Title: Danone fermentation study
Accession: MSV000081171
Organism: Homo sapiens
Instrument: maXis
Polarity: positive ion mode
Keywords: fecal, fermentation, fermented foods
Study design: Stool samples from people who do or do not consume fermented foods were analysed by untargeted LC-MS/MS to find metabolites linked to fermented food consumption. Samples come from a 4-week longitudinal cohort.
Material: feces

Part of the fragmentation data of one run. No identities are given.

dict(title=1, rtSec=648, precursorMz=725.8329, ions={
    87.042: 4,
    99.080: 2,
    117.090: 6,
    157.120: 3,
    175.131: 2,
    233.175: 3,
    305.868: 2,
    363.922: 2,
    438.291: 3,
    447.297: 2,
    621.412: 2,
    685.438: 11,
    686.447: 5,
    706.147: 4,
    706.479: 2,
    706.818: 3,
    722.535: 2,
    723.166: 5,
    723.500: 13,
    723.842: 10,
    724.179: 13,
    725.832: 100
})

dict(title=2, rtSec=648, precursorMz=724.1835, ions={
    87.040: 13,
    99.080: 20,
    117.090: 37,
    186.123: 13,
    197.111: 13,
    200.125: 15,
    233.179: 15,
    273.201: 12,
    325.888: 13,
    363.913: 17,
    387.240: 14,
    389.252: 19,
    438.287: 14,
    447.293: 26,
    563.371: 19,
    685.439: 100,
    686.439: 36,
    721.495: 26,
    721.598: 21,
    722.517: 14,
    724.179: 71
})

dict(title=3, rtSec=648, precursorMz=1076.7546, ions={
    81.030: 5,
    87.045: 4,
    200.126: 2,
    313.199: 2,
    563.379: 3,
    621.424: 3,
    817.266: 2,
    854.595: 4,
    911.635: 6,
    1030.727: 3,
    1047.698: 3,
    1047.757: 4,
    1053.230: 5,
    1053.717: 3,
    1072.286: 3,
    1073.247: 10,
    1073.574: 2,
    1073.641: 3,
    1073.737: 12,
    1074.264: 18,
    1074.780: 19,
    1076.746: 100
})

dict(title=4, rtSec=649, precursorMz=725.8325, ions={
    87.042: 3,
    117.090: 5,
    175.133: 3,
    186.122: 2,
    233.173: 3,
    244.166: 2,
    273.187: 2,
    286.859: 2,
    305.873: 3,
    325.222: 3,
    409.266: 3,
    467.306: 2,
    505.337: 2,
    685.439: 9,
    686.438: 6,
    706.151: 2,
    718.509: 2,
    723.168: 4,
    723.502: 5,
    723.841: 12,
    724.179: 11,
    725.833: 100
})

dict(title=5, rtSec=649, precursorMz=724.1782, ions={
    87.040: 24,
    117.089: 25,
    175.131: 27,
    247.834: 21,
    267.182: 24,
    331.219: 22,
    363.910: 19,
    389.245: 29,
    438.791: 19,
    447.288: 27,
    496.336: 29,
    505.333: 38,
    525.353: 18,
    554.377: 27,
    621.425: 33,
    679.464: 27,
    685.436: 86,
    686.436: 27,
    718.512: 21,
    721.502: 44,
    721.846: 19,
    724.178: 100
})

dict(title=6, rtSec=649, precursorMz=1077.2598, ions={
    87.044: 5,
    99.079: 2,
    447.294: 3,
    621.401: 2,
    679.459: 3,
    737.518: 3,
    738.505: 2,
    795.558: 3,
    861.057: 2,
    1053.721: 3,
    1073.259: 7,
    1073.759: 4,
    1074.052: 2,
    1074.243: 8,
    1074.275: 8,
    1074.778: 11,
    1075.241: 4,
    1075.283: 6,
    1075.492: 2,
    1075.559: 4,
    1075.729: 37,
    1077.255: 100
})

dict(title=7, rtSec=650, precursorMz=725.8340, ions={
    81.030: 3,
    87.042: 3,
    99.078: 2,
    117.090: 2,
    175.131: 2,
    186.122: 3,
    215.145: 2,
    267.177: 2,
    331.226: 2,
    438.288: 4,
    496.829: 2,
    505.338: 2,
    563.377: 2,
    621.421: 3,
    679.463: 3,
    685.436: 10,
    686.443: 4,
    718.182: 2,
    723.497: 4,
    723.841: 9,
    724.184: 8,
    725.832: 100
})

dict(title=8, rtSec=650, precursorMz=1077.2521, ions={
    87.042: 3,
    117.091: 2,
    371.246: 2,
    447.285: 2,
    476.866: 2,
    505.329: 3,
    621.421: 3,
    679.453: 2,
    796.554: 2,
    853.588: 2,
    911.627: 2,
    912.635: 3,
    1047.730: 2,
    1053.225: 2,
    1065.507: 2,
    1073.263: 6,
    1073.756: 7,
    1074.278: 9,
    1074.786: 9,
    1075.278: 12,
    1075.733: 36,
    1077.255: 100
})

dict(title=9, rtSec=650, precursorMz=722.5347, ions={
    81.030: 100,
    87.045: 62,
    99.077: 52,
    117.091: 97,
    215.146: 47,
    247.828: 48,
    267.171: 49,
    286.857: 75,
    305.870: 61,
    380.246: 45,
    389.250: 60,
    409.262: 50,
    438.281: 66,
    447.297: 63,
    467.310: 64,
    496.833: 56,
    505.332: 44,
    525.363: 45,
    621.419: 57,
    679.464: 78,
    685.437: 79,
    686.443: 80
})

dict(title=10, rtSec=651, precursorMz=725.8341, ions={
    87.042: 2,
    99.078: 2,
    117.088: 4,
    157.122: 2,
    215.146: 3,
    233.173: 3,
    247.829: 3,
    325.219: 3,
    344.903: 2,
    363.915: 3,
    438.291: 4,
    467.309: 2,
    525.359: 3,
    563.380: 3,
    621.413: 3,
    685.437: 7,
    686.434: 4,
    723.171: 2,
    723.497: 4,
    723.847: 6,
    724.182: 14,
    725.833: 100
})

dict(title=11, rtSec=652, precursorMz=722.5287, ions={
    81.029: 55,
    99.080: 36,
    117.090: 100,
    175.132: 44,
    233.175: 42,
    267.177: 55,
    305.872: 36,
    325.222: 35,
    380.245: 34,
    389.254: 42,
    409.272: 73,
    438.291: 39,
    447.293: 53,
    467.311: 52,
    496.337: 38,
    496.828: 46,
    505.337: 57,
    563.380: 45,
    583.394: 39,
    621.416: 46,
    679.462: 62,
    685.439: 83
})

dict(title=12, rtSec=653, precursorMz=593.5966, ions={
    117.092: 4,
    164.927: 3,
    256.919: 3,
    271.141: 4,
    277.012: 6,
    281.298: 5,
    309.327: 17,
    310.309: 100,
    311.311: 27,
    312.321: 9,
    327.340: 26,
    328.337: 11,
    330.353: 3,
    338.346: 4,
    382.204: 3,
    570.730: 4,
    590.364: 6,
    590.738: 4,
    591.071: 4,
    591.388: 5,
    591.594: 3,
    593.602: 55
})
